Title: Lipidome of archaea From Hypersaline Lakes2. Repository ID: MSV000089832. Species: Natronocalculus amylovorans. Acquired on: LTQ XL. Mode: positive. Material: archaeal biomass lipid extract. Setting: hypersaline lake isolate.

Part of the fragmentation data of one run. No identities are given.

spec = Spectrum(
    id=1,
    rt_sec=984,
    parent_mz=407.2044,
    ms2=[(362.148, 3.65), (361.137, 26.66), (360.178, 100.00)]
)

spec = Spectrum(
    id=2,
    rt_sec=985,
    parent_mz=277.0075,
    ms2=[(258.969, 20.41), (216.938, 100.00), (214.907, 3.41), (199.054, 18.92), (191.097, 7.35), (177.050, 3.73), (156.116, 73.88)]
)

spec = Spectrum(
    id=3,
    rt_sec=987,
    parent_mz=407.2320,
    ms2=[(362.227, 2.96), (361.183, 20.86), (360.187, 100.00)]
)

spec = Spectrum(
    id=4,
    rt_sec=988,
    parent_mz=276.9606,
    ms2=[(274.896, 3.39), (259.044, 29.74), (219.998, 8.72), (217.002, 100.00), (198.768, 21.47), (156.114, 10.16), (123.148, 4.99)]
)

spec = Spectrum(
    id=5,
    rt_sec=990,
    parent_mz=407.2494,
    ms2=[(362.212, 3.10), (361.165, 27.39), (360.102, 100.00)]
)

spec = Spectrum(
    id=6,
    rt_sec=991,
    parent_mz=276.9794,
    ms2=[(275.307, 3.43), (259.042, 11.66), (216.993, 100.00), (199.014, 10.19), (190.982, 3.94), (163.199, 8.92), (156.200, 13.70)]
)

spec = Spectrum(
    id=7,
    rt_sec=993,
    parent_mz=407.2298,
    ms2=[(362.195, 3.91), (361.187, 26.27), (360.103, 100.00)]
)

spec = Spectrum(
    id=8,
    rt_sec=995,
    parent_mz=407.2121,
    ms2=[(362.207, 3.05), (361.218, 26.20), (360.124, 100.00)]
)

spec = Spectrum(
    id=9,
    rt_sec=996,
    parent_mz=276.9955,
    ms2=[(259.017, 17.69), (217.086, 100.00), (198.969, 23.30), (191.135, 8.92), (165.089, 4.47), (155.853, 4.54), (149.105, 6.56), (123.100, 9.55)]
)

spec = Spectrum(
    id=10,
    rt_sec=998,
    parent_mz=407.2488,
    ms2=[(362.173, 4.28), (361.098, 27.64), (360.162, 100.00)]
)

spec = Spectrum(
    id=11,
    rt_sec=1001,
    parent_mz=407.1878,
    ms2=[(362.247, 3.18), (361.161, 24.33), (360.132, 100.00)]
)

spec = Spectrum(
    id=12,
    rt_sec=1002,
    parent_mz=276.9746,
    ms2=[(275.003, 4.69), (259.176, 12.68), (217.028, 100.00), (214.929, 4.51), (199.024, 4.73), (193.083, 4.54), (156.099, 8.70), (121.043, 3.54)]
)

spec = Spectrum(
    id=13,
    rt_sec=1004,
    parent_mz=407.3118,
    ms2=[(362.238, 3.21), (361.118, 26.81), (360.165, 100.00)]
)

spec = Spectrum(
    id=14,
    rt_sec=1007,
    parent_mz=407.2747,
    ms2=[(362.222, 3.25), (361.136, 27.86), (360.092, 100.00)]
)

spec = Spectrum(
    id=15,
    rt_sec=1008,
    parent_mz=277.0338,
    ms2=[(258.990, 4.96), (233.961, 4.53), (217.081, 100.00), (199.008, 12.94), (165.124, 2.24), (156.167, 8.29), (139.037, 3.52), (121.033, 4.11), (109.118, 5.63)]
)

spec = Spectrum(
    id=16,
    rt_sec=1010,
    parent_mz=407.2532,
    ms2=[(362.098, 3.77), (361.168, 22.50), (360.246, 100.00)]
)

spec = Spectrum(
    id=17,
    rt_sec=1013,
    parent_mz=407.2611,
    ms2=[(362.279, 2.39), (361.196, 24.00), (360.172, 100.00)]
)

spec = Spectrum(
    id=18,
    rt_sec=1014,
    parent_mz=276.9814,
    ms2=[(259.056, 10.12), (219.074, 3.33), (217.029, 100.00), (198.986, 9.84), (177.131, 6.34), (137.051, 4.29)]
)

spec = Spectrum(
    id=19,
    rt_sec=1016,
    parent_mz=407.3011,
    ms2=[(362.138, 3.58), (361.145, 22.02), (360.208, 100.00)]
)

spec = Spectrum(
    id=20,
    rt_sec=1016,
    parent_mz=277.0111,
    ms2=[(258.901, 4.30), (216.891, 100.00), (199.070, 11.66), (166.073, 10.34), (165.094, 4.39), (107.095, 3.90), (83.008, 6.74)]
)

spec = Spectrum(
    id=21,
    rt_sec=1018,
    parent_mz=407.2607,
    ms2=[(362.235, 2.69), (361.202, 21.94), (360.210, 100.00)]
)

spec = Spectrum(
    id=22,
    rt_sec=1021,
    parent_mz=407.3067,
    ms2=[(362.182, 3.37), (361.160, 25.78), (360.166, 100.00)]
)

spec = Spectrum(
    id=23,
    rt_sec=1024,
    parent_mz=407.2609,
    ms2=[(362.167, 4.14), (361.180, 25.24), (360.120, 100.00)]
)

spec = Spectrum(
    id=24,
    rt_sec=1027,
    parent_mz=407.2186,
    ms2=[(362.112, 2.76), (361.192, 23.00), (360.216, 100.00)]
)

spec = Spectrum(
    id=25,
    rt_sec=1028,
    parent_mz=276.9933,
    ms2=[(275.315, 10.12), (258.931, 2.70), (217.000, 100.00), (199.058, 4.79), (191.109, 12.06), (141.131, 3.20), (80.975, 3.72)]
)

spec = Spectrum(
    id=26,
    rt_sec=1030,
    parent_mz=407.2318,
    ms2=[(362.191, 3.37), (361.162, 24.19), (360.144, 100.00)]
)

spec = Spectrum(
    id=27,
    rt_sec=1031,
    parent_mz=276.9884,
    ms2=[(275.179, 5.27), (259.130, 27.17), (258.147, 2.81), (216.985, 100.00), (198.995, 12.87), (121.155, 2.11)]
)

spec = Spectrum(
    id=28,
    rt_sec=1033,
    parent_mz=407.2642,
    ms2=[(362.130, 3.65), (361.129, 24.17), (360.174, 100.00)]
)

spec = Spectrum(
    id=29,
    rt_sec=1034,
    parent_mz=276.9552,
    ms2=[(259.012, 19.79), (219.188, 13.93), (218.005, 7.65), (216.966, 100.00), (198.770, 3.67), (164.202, 4.13)]
)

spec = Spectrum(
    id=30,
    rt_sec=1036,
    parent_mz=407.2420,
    ms2=[(362.200, 3.09), (361.171, 22.68), (360.227, 100.00)]
)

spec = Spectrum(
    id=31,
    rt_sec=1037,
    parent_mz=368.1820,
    ms2=[(366.265, 8.02), (351.169, 100.00), (350.086, 89.79), (333.151, 75.78), (315.109, 26.03), (249.165, 12.31), (235.022, 6.18), (221.193, 6.75), (217.163, 6.85), (207.079, 10.59), (203.106, 6.63), (193.147, 9.69), (179.030, 6.76), (165.036, 7.09), (153.124, 7.28), (139.130, 8.59), (125.154, 9.05), (97.066, 15.78)]
)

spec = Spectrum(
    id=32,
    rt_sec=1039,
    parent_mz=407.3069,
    ms2=[(362.192, 4.51), (361.200, 27.54), (360.119, 100.00)]
)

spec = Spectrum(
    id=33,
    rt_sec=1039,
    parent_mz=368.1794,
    ms2=[(366.237, 7.86), (351.196, 100.00), (350.233, 91.50), (333.176, 88.28), (315.207, 28.22), (263.145, 6.32), (249.237, 7.31), (235.178, 10.32), (221.163, 12.65), (217.177, 6.57), (207.139, 7.75), (203.141, 8.04), (193.139, 12.01), (189.145, 8.58), (167.096, 6.26), (165.170, 6.32), (125.148, 8.74), (111.108, 12.08)]
)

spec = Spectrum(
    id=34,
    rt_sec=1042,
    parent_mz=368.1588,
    ms2=[(351.128, 92.63), (350.173, 93.46), (333.223, 100.00), (315.299, 30.74), (249.198, 9.03), (235.148, 8.94), (221.100, 12.29), (217.184, 7.76), (207.112, 10.39), (203.120, 10.58), (193.065, 7.86), (189.160, 9.26), (181.177, 6.16), (179.146, 11.35), (125.123, 9.61), (111.121, 14.54), (97.135, 18.81), (83.099, 7.60)]
)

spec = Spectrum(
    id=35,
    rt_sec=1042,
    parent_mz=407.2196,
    ms2=[(362.224, 3.82), (361.188, 24.15), (360.139, 100.00)]
)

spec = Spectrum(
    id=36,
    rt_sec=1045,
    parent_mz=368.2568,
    ms2=[(351.244, 100.00), (350.159, 90.38), (333.165, 88.67), (315.130, 29.91), (249.218, 10.48), (237.068, 7.65), (235.131, 11.75), (221.192, 8.95), (207.118, 12.37), (203.141, 8.56), (193.086, 7.47), (179.011, 10.28), (165.068, 7.50), (153.111, 6.53), (139.130, 6.81), (125.124, 12.36), (111.068, 13.27), (97.131, 13.04)]
)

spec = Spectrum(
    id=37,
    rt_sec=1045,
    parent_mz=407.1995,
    ms2=[(362.212, 4.00), (361.178, 23.28), (360.202, 100.00)]
)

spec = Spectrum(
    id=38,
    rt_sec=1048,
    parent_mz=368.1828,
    ms2=[(351.212, 90.72), (350.128, 81.15), (333.132, 100.00), (315.166, 27.22), (277.206, 6.24), (263.094, 5.34), (249.178, 9.89), (235.120, 10.01), (221.116, 10.69), (217.018, 5.26), (207.030, 10.01), (193.053, 11.46), (189.160, 7.27), (179.075, 7.07), (175.029, 6.51), (165.120, 7.75), (153.109, 7.71), (97.119, 13.90)]
)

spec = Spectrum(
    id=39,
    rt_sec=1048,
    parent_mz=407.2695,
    ms2=[(362.211, 3.70), (361.179, 26.29), (360.131, 100.00)]
)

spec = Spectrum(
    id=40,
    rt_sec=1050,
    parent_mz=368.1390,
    ms2=[(366.149, 5.88), (351.258, 74.76), (350.278, 100.00), (333.220, 88.38), (315.229, 26.29), (263.203, 7.03), (249.192, 8.04), (235.188, 6.14), (221.085, 8.09), (207.000, 11.65), (193.143, 6.41), (189.085, 6.90), (179.104, 7.04), (175.004, 6.02), (125.042, 10.16), (111.067, 12.83), (97.062, 15.36), (83.117, 7.46)]
)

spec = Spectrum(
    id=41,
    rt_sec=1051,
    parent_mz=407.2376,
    ms2=[(362.220, 2.52), (361.207, 22.79), (360.208, 100.00)]
)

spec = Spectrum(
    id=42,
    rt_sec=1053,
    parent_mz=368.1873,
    ms2=[(366.066, 14.10), (351.141, 79.64), (350.283, 100.00), (349.204, 7.59), (333.196, 82.03), (315.264, 27.15), (251.202, 7.07), (237.170, 7.90), (235.198, 9.69), (221.052, 7.26), (207.043, 10.28), (203.162, 7.71), (193.150, 12.70), (189.187, 7.82), (175.194, 7.68), (125.049, 7.52), (111.152, 15.69), (97.018, 17.18)]
)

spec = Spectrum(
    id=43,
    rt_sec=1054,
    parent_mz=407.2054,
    ms2=[(362.174, 2.90), (361.201, 24.18), (360.205, 100.00)]
)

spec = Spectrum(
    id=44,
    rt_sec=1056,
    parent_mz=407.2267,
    ms2=[(362.104, 3.56), (361.223, 23.78), (360.198, 100.00)]
)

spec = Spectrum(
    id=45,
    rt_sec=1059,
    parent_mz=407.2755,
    ms2=[(362.192, 3.00), (361.123, 28.71), (360.179, 100.00)]
)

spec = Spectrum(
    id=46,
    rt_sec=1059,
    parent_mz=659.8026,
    ms2=[(643.176, 6.96), (642.127, 27.44), (641.061, 67.97), (459.082, 6.27), (406.151, 79.25), (315.118, 2.69), (276.960, 100.00)]
)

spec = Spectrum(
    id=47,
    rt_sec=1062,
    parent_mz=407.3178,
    ms2=[(362.209, 3.73), (361.141, 26.51), (360.176, 100.00)]
)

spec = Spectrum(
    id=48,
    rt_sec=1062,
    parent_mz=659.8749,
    ms2=[(643.185, 5.20), (642.180, 14.37), (641.105, 37.16), (459.150, 3.58), (406.113, 82.37), (276.897, 100.00)]
)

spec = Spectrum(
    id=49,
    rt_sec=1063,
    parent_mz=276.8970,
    ms2=[(260.090, 4.65), (259.111, 6.01), (258.076, 3.34), (219.044, 4.36), (216.934, 100.00), (198.984, 19.10), (95.081, 5.28)]
)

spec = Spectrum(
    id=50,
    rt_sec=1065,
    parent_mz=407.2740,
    ms2=[(362.137, 3.92), (361.168, 25.68), (360.140, 100.00)]
)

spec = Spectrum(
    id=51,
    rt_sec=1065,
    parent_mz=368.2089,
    ms2=[(366.262, 19.42), (351.163, 73.10), (350.233, 92.04), (333.103, 100.00), (315.258, 27.95), (263.083, 11.02), (235.155, 9.75), (221.141, 10.65), (219.148, 5.49), (217.110, 6.03), (207.101, 5.76), (193.148, 9.31), (189.122, 6.80), (179.082, 10.52), (167.097, 5.83), (157.085, 6.27), (149.074, 5.64), (125.084, 9.70)]
)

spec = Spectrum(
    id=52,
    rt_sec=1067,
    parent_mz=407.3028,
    ms2=[(362.167, 2.91), (361.179, 23.78), (360.225, 100.00)]
)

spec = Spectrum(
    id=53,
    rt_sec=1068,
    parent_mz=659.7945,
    ms2=[(643.187, 3.13), (642.241, 6.83), (641.246, 17.42), (640.395, 2.43), (459.073, 3.26), (406.168, 88.09), (291.104, 2.60), (277.020, 100.00)]
)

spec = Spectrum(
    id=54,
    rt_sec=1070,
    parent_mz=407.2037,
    ms2=[(362.194, 2.80), (361.135, 23.72), (360.146, 100.00)]
)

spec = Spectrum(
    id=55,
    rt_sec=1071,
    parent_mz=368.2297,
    ms2=[(366.189, 18.98), (351.118, 85.62), (350.191, 100.00), (334.155, 7.77), (333.100, 86.82), (316.203, 6.74), (315.155, 23.54), (299.087, 9.04), (237.239, 7.65), (235.192, 10.26), (221.145, 15.74), (219.144, 8.08), (189.164, 8.22), (175.038, 11.97), (150.987, 9.20), (111.107, 14.90), (97.011, 13.64), (83.107, 6.90)]
)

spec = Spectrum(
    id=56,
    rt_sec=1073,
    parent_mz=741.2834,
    ms2=[(739.304, 13.99), (724.981, 8.11), (724.216, 11.27), (723.144, 19.45), (722.166, 10.20), (705.308, 4.51), (564.148, 2.66), (406.141, 5.20), (386.192, 3.77), (385.036, 39.82), (383.972, 100.00), (358.199, 4.76), (357.148, 24.18), (355.998, 48.32), (339.274, 8.36), (338.115, 26.32), (311.268, 12.07), (310.151, 16.89)]
)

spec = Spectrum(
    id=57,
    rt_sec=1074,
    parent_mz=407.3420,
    ms2=[(362.238, 4.02), (361.150, 27.78), (360.104, 100.00)]
)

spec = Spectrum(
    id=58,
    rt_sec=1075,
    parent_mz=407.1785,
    ms2=[(362.168, 3.07), (361.142, 24.33), (360.182, 100.00)]
)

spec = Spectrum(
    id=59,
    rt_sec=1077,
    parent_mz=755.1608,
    ms2=[(712.300, 16.04), (711.267, 64.60), (668.116, 19.95), (667.092, 49.05), (649.056, 14.27), (623.331, 16.94), (504.161, 22.58), (503.067, 83.20), (491.183, 17.96), (440.980, 17.79), (397.120, 39.11), (385.003, 100.00), (352.996, 34.79), (341.109, 82.62), (309.071, 40.82), (265.014, 36.40), (221.059, 33.08), (177.147, 36.96)]
)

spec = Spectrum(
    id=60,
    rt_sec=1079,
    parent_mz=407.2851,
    ms2=[(362.148, 2.77), (361.175, 30.88), (360.168, 100.00)]
)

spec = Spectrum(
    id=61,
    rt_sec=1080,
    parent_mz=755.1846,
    ms2=[(712.194, 18.40), (711.109, 47.71), (668.276, 13.98), (667.236, 40.53), (504.207, 14.23), (503.083, 100.00), (491.125, 13.96), (485.053, 15.34), (397.058, 27.64), (386.063, 17.90), (384.996, 79.39), (352.965, 26.61), (341.012, 64.01), (309.065, 35.33), (297.104, 15.67), (265.045, 39.33), (221.018, 23.88), (177.056, 34.16)]
)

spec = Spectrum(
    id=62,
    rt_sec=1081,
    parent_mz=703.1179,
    ms2=[(660.137, 16.53), (658.990, 47.19), (616.059, 17.60), (615.125, 38.99), (535.112, 44.29), (378.167, 17.65), (377.056, 49.17), (359.036, 16.72), (353.129, 16.92), (334.205, 18.35), (333.182, 100.00), (322.976, 17.07), (309.006, 26.95), (265.070, 18.99), (255.061, 23.61), (221.074, 16.94), (176.904, 36.45), (175.094, 23.68)]
)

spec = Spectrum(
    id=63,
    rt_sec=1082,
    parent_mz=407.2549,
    ms2=[(362.154, 3.47), (361.213, 26.73), (360.148, 100.00)]
)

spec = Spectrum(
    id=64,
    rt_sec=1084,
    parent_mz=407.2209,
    ms2=[(362.262, 3.85), (361.158, 26.83), (360.126, 100.00)]
)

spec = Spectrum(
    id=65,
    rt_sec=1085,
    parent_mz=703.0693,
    ms2=[(684.976, 16.16), (660.252, 14.72), (659.037, 48.95), (616.073, 19.54), (615.187, 52.34), (535.124, 56.30), (377.087, 47.53), (359.049, 22.39), (353.061, 24.38), (334.167, 21.88), (333.130, 100.00), (323.086, 15.47), (309.029, 16.37), (264.968, 24.91), (235.084, 23.99), (221.068, 17.21), (177.050, 22.31), (175.084, 20.97)]
)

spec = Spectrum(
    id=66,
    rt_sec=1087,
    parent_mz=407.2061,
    ms2=[(362.208, 3.69), (361.184, 26.51), (360.124, 100.00)]
)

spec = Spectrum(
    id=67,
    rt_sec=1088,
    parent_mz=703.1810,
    ms2=[(685.276, 15.10), (660.131, 14.75), (658.987, 36.77), (616.261, 15.58), (615.257, 43.92), (536.145, 14.26), (535.074, 36.11), (377.122, 48.80), (334.166, 22.11), (333.102, 100.00), (308.938, 21.95), (278.989, 14.10), (265.136, 24.02), (255.069, 14.56), (235.091, 19.59), (221.046, 22.74), (176.990, 27.29), (175.079, 15.86)]
)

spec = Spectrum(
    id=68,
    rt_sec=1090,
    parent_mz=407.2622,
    ms2=[(362.128, 3.76), (361.113, 26.86), (360.179, 100.00)]
)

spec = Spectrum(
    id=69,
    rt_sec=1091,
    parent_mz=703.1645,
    ms2=[(659.137, 38.48), (616.215, 14.54), (615.071, 38.70), (536.176, 14.40), (535.118, 29.17), (377.124, 38.53), (359.112, 23.94), (352.932, 19.87), (334.100, 24.52), (333.125, 100.00), (323.056, 14.70), (309.178, 20.40), (264.899, 14.14), (235.030, 27.95), (221.063, 22.36), (218.917, 13.71), (177.115, 25.49), (175.071, 24.08)]
)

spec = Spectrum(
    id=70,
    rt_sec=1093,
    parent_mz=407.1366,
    ms2=[(362.202, 3.92), (361.184, 24.99), (360.125, 100.00)]
)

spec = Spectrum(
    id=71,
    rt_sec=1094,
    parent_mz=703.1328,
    ms2=[(659.095, 38.72), (616.128, 25.02), (615.181, 53.56), (536.061, 12.67), (535.187, 44.80), (447.169, 12.14), (403.091, 13.05), (377.118, 54.69), (359.051, 21.03), (353.139, 12.94), (334.213, 22.86), (333.240, 100.00), (308.943, 19.79), (265.045, 20.40), (255.162, 18.99), (235.063, 12.26), (177.034, 36.79), (175.135, 20.43)]
)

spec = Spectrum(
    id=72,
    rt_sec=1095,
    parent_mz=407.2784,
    ms2=[(362.194, 4.03), (361.140, 27.44), (360.119, 100.00)]
)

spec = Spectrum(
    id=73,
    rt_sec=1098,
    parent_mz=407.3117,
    ms2=[(362.265, 3.41), (361.169, 27.98), (360.074, 100.00)]
)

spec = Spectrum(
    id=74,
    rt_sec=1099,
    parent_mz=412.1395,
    ms2=[(410.093, 7.78), (395.160, 2.94), (394.178, 3.63), (392.992, 2.74), (367.179, 21.83), (366.132, 100.00)]
)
